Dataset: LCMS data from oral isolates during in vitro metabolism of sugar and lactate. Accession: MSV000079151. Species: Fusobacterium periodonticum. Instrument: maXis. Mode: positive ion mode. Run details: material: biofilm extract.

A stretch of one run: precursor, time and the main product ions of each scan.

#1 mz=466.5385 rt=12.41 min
[149.028,7]
[170.924,7]
[201.169,6]
[235.932,7]
[242.274,7]
[254.097,7]
[266.100,7]
[271.152,7]
[295.196,6]
[295.258,8]
[312.185,9]
[377.186,6]
[382.270,6]
[407.261,6]
[425.018,6]
[426.208,9]
[444.155,7]
[466.534,100]

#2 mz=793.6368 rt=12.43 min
[150.089,7]
[164.106,7]
[178.121,14]
[192.133,8]
[206.152,16]
[220.168,12]
[221.175,58]
[236.163,12]
[237.165,7]
[249.170,9]
[250.177,100]
[251.181,13]
[266.172,21]
[267.178,8]
[294.170,7]
[362.304,16]
[408.308,76]
[409.311,21]

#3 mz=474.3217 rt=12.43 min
[105.070,36]
[125.038,29]
[167.149,37]
[176.070,35]
[207.152,29]
[221.173,52]
[222.181,29]
[236.168,100]
[250.180,38]
[251.194,45]
[266.175,64]
[324.800,34]
[344.261,30]
[363.302,32]
[404.907,30]
[409.320,30]
[471.344,59]
[472.361,40]

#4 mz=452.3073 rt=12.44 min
[184.054,10]
[196.977,13]
[200.149,9]
[221.173,8]
[237.120,8]
[250.178,13]
[263.163,9]
[280.693,9]
[307.313,9]
[335.029,9]
[365.136,10]
[367.257,10]
[406.844,11]
[417.347,13]
[449.283,10]
[450.287,10]
[450.794,9]
[452.302,100]

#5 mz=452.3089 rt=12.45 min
[156.077,72]
[190.039,64]
[218.930,98]
[229.192,77]
[240.012,59]
[246.153,53]
[265.243,81]
[266.178,52]
[315.159,61]
[381.333,55]
[383.267,91]
[390.217,73]
[433.300,56]
[433.329,100]
[449.286,52]
[449.328,50]
[450.325,66]
[450.418,52]

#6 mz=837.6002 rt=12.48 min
[125.003,13]
[146.978,13]
[184.073,64]
[185.074,14]
[226.952,17]
[252.975,13]
[366.266,12]
[436.458,13]
[458.244,13]
[465.227,14]
[652.598,47]
[653.611,24]
[654.604,19]
[750.076,13]
[766.527,14]
[776.572,14]
[820.618,13]
[835.666,100]

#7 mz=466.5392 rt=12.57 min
[127.989,8]
[150.028,10]
[159.967,9]
[177.117,8]
[184.889,8]
[194.935,8]
[242.292,7]
[244.968,8]
[245.872,9]
[253.082,7]
[271.247,7]
[280.306,7]
[328.226,9]
[338.176,8]
[339.217,8]
[354.187,8]
[395.218,7]
[466.535,100]

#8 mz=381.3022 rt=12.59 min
[116.972,9]
[153.998,10]
[158.964,9]
[174.103,7]
[185.017,7]
[186.993,7]
[199.034,8]
[209.130,7]
[213.042,8]
[226.952,7]
[295.127,9]
[319.257,7]
[328.169,7]
[336.178,7]
[339.191,9]
[341.176,7]
[341.247,12]
[381.297,100]

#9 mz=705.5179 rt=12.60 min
[167.144,7]
[184.076,19]
[195.035,6]
[247.181,9]
[308.290,8]
[399.195,12]
[417.313,7]
[424.337,7]
[475.378,7]
[561.520,7]
[563.537,20]
[564.544,10]
[565.524,10]
[565.563,8]
[613.734,7]
[644.044,7]
[703.555,7]
[705.511,100]

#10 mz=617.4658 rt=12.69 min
[142.022,5]
[220.922,5]
[229.927,5]
[291.973,5]
[305.950,5]
[306.291,5]
[359.231,5]
[393.974,7]
[436.820,5]
[456.023,5]
[475.999,7]
[477.979,8]
[540.001,10]
[558.025,7]
[597.694,5]
[614.449,8]
[615.461,5]
[617.457,100]

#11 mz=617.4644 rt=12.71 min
[229.192,38]
[249.927,41]
[262.183,42]
[263.231,44]
[270.984,44]
[290.992,40]
[315.015,38]
[320.179,38]
[353.959,43]
[354.030,35]
[393.982,79]
[416.958,46]
[455.972,42]
[475.988,44]
[477.997,89]
[540.007,100]
[558.174,38]
[596.439,39]

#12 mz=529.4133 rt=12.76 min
[131.074,11]
[135.003,16]
[142.051,8]
[188.105,10]
[189.009,7]
[200.949,7]
[248.202,7]
[281.203,7]
[307.208,9]
[325.144,9]
[371.255,6]
[393.894,7]
[424.321,6]
[464.190,6]
[483.239,7]
[526.365,8]
[527.389,12]
[529.407,100]

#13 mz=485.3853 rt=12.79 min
[122.094,4]
[129.987,4]
[201.161,5]
[255.049,4]
[283.886,5]
[290.863,6]
[312.262,5]
[319.186,6]
[358.673,6]
[375.121,5]
[414.251,4]
[417.352,4]
[433.218,5]
[454.304,4]
[463.345,7]
[465.357,5]
[483.532,4]
[485.381,100]

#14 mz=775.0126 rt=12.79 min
[169.198,14]
[184.075,30]
[313.274,12]
[336.926,14]
[350.105,12]
[361.279,13]
[421.930,12]
[439.303,15]
[479.183,14]
[632.413,17]
[653.343,12]
[681.875,12]
[716.493,13]
[757.332,14]
[771.539,13]
[771.627,17]
[772.591,15]
[775.003,100]

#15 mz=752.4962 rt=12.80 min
[184.072,14]
[185.074,7]
[217.099,9]
[221.140,7]
[247.019,7]
[265.954,7]
[391.012,9]
[421.309,8]
[462.262,7]
[590.549,7]
[631.602,8]
[694.516,10]
[709.512,10]
[711.362,9]
[712.371,8]
[747.756,8]
[749.524,8]
[752.489,100]

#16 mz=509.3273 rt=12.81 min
[135.010,18]
[198.982,16]
[210.026,23]
[254.145,19]
[347.214,19]
[354.877,15]
[364.338,15]
[392.884,22]
[410.376,16]
[429.325,20]
[442.349,20]
[443.179,15]
[461.317,16]
[483.283,23]
[487.817,15]
[505.356,22]
[507.282,24]
[509.321,100]

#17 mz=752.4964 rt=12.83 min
[135.006,6]
[145.997,6]
[182.016,5]
[184.077,19]
[185.074,6]
[282.282,5]
[336.934,7]
[591.577,11]
[610.810,6]
[611.526,8]
[622.746,7]
[667.932,6]
[694.507,7]
[711.538,7]
[725.558,9]
[750.349,5]
[750.518,7]
[752.487,100]

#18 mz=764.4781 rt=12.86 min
[162.040,17]
[164.007,14]
[184.072,80]
[186.077,17]
[343.243,15]
[547.019,16]
[603.576,14]
[708.493,15]
[730.475,67]
[730.975,100]
[731.480,16]
[732.997,16]
[734.494,15]
[760.586,21]
[760.621,15]
[761.598,35]
[762.525,31]
[762.602,31]

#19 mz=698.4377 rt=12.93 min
[184.076,26]
[226.949,7]
[311.251,7]
[313.276,7]
[404.908,7]
[414.346,7]
[494.943,7]
[586.101,7]
[664.272,7]
[664.444,100]
[664.834,8]
[664.946,67]
[665.443,56]
[665.959,13]
[666.437,9]
[679.687,8]
[694.461,10]
[695.475,8]

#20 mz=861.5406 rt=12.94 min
[121.108,18]
[146.986,19]
[158.961,18]
[216.929,22]
[283.015,17]
[489.905,19]
[498.283,21]
[542.494,43]
[543.542,17]
[623.394,18]
[667.489,23]
[678.658,18]
[725.563,100]
[726.558,27]
[799.525,18]
[810.674,18]
[858.598,17]
[859.603,19]

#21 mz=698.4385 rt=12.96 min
[107.086,10]
[155.185,9]
[184.079,46]
[301.143,11]
[327.188,11]
[341.323,10]
[387.205,10]
[425.904,9]
[542.517,10]
[559.520,11]
[561.516,11]
[562.993,11]
[664.452,100]
[664.957,53]
[665.453,43]
[665.960,15]
[666.459,10]
[666.926,9]

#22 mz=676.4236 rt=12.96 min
[121.103,6]
[184.078,5]
[247.179,6]
[274.174,5]
[352.185,5]
[378.163,5]
[404.906,5]
[413.935,5]
[471.127,5]
[510.708,5]
[627.515,5]
[642.312,5]
[642.438,100]
[642.942,55]
[643.084,5]
[643.436,29]
[643.606,6]
[644.435,5]

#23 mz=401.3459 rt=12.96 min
[129.990,50]
[143.090,50]
[157.104,48]
[164.121,47]
[184.079,100]
[184.889,46]
[190.141,74]
[236.973,48]
[264.273,81]
[302.671,46]
[368.008,83]
[369.770,48]
[371.756,47]
[378.007,56]
[381.767,56]
[383.335,78]
[389.262,53]
[392.257,50]

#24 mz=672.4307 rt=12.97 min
[244.994,16]
[257.226,15]
[265.968,14]
[344.902,14]
[423.836,14]
[456.869,17]
[474.958,13]
[528.358,19]
[533.940,15]
[590.110,14]
[598.791,14]
[629.371,13]
[642.440,100]
[642.943,29]
[647.458,15]
[669.429,18]
[669.516,16]
[670.508,15]

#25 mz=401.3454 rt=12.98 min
[105.070,8]
[107.103,8]
[119.086,9]
[125.003,9]
[134.107,8]
[147.117,9]
[159.116,8]
[165.125,9]
[175.115,10]
[183.111,8]
[187.143,9]
[294.169,16]
[368.999,9]
[371.278,10]
[372.760,9]
[383.366,8]
[384.339,9]
[401.349,100]

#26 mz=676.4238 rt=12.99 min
[109.108,10]
[282.291,11]
[322.932,10]
[341.311,13]
[362.243,11]
[535.515,13]
[540.907,17]
[578.515,11]
[641.443,10]
[642.432,100]
[642.779,10]
[642.932,80]
[643.443,41]
[643.938,17]
[644.446,12]
[672.636,10]
[673.414,13]
[673.642,13]

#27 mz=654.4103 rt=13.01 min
[135.005,6]
[184.076,8]
[244.981,7]
[264.270,14]
[311.314,7]
[410.376,6]
[464.872,7]
[493.429,9]
[587.415,7]
[598.891,7]
[616.178,10]
[619.721,7]
[620.410,100]
[620.915,35]
[621.238,6]
[621.410,31]
[621.915,24]
[632.393,8]

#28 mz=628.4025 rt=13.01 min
[173.080,10]
[175.118,12]
[185.985,12]
[200.957,14]
[250.179,11]
[326.187,9]
[327.147,10]
[328.231,10]
[341.209,12]
[356.258,11]
[586.412,9]
[595.478,11]
[598.398,100]
[598.902,22]
[599.393,10]
[608.250,10]
[626.450,12]
[628.401,45]

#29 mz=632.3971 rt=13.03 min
[158.962,5]
[255.253,5]
[257.921,5]
[327.229,6]
[329.252,6]
[435.325,5]
[493.429,10]
[494.433,6]
[521.114,5]
[585.525,5]
[598.399,67]
[598.901,100]
[599.401,25]
[599.895,11]
[600.915,6]
[616.875,5]
[628.901,8]
[629.417,5]

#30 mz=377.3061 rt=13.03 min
[158.963,81]
[184.073,67]
[190.930,79]
[210.991,55]
[226.956,72]
[242.988,46]
[243.941,61]
[303.231,63]
[306.166,100]
[316.232,72]
[317.255,46]
[317.287,54]
[339.181,82]
[375.318,58]
